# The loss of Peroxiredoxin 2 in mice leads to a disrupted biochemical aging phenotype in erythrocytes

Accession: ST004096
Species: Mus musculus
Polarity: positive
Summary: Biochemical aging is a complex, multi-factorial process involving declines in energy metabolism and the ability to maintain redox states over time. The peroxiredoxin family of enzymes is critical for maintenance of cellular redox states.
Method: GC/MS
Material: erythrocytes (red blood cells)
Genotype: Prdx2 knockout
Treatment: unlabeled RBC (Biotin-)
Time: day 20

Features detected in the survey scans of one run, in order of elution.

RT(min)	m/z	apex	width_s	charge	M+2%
14.14	177.0	8.8e4	6	-	-
14.14	266.2	9.2e4	4	-	-
14.14	190.5	9.7e4	1	-	-
14.14	324.6	7.6e4	2	-	-
14.15	72.2	1.5e5	5	-	-
14.15	356.1	7.6e4	3	-	-
14.15	313.2	7.7e4	2	-	-
14.15	145.2	7.4e4	1	-	-
14.16	117.1	7.5e4	6	-	-
14.16	329.1	6.3e4	3	-	-
14.16	415.0	8.1e4	1	-	-
14.16	55.2	7.5e4	5	-	-
14.17	146.5	1.0e5	2	-	-
14.18	177.1	1.1e5	1	-	-
14.19	134.1	7.2e4	3	-	-
14.19	269.0	6.2e4	2	-	-
14.19	280.3	1.5e5	2	-	-
14.19	268.2	7.3e4	1	-	-
14.19	221.1	2.1e5	3	-	-
14.19	77.1	7.8e4	2	-	-
14.19	248.7	7.5e4	2	-	-
14.20	146.2	8.5e4	2	-	-
14.20	279.5	7.8e4	4	-	-
14.20	78.1	7.3e4	1	-	-
14.20	66.2	7.3e4	3	-	-
14.20	340.6	1.3e5	2	-	-
14.20	204.6	8.5e4	5	-	-
14.20	102.9	6.8e4	2	-	-
14.21	206.3	2.4e5	3	-	-
14.21	325.1	1.4e5	8	-	-
14.21	135.4	7.6e4	2	-	-
14.21	201.4	6.6e4	1	-	-
14.21	118.8	8.9e4	1	-	-
14.22	135.0	1.1e5	4	-	-
14.22	339.8	6.4e4	2	-	-
14.23	299.1	2.2e5	3	-	-
14.23	96.9	7.1e4	2	-	-
14.23	103.2	6.6e4	1	-	-
14.23	94.9	6.5e4	1	-	-
14.23	132.1	6.4e4	3	-	-
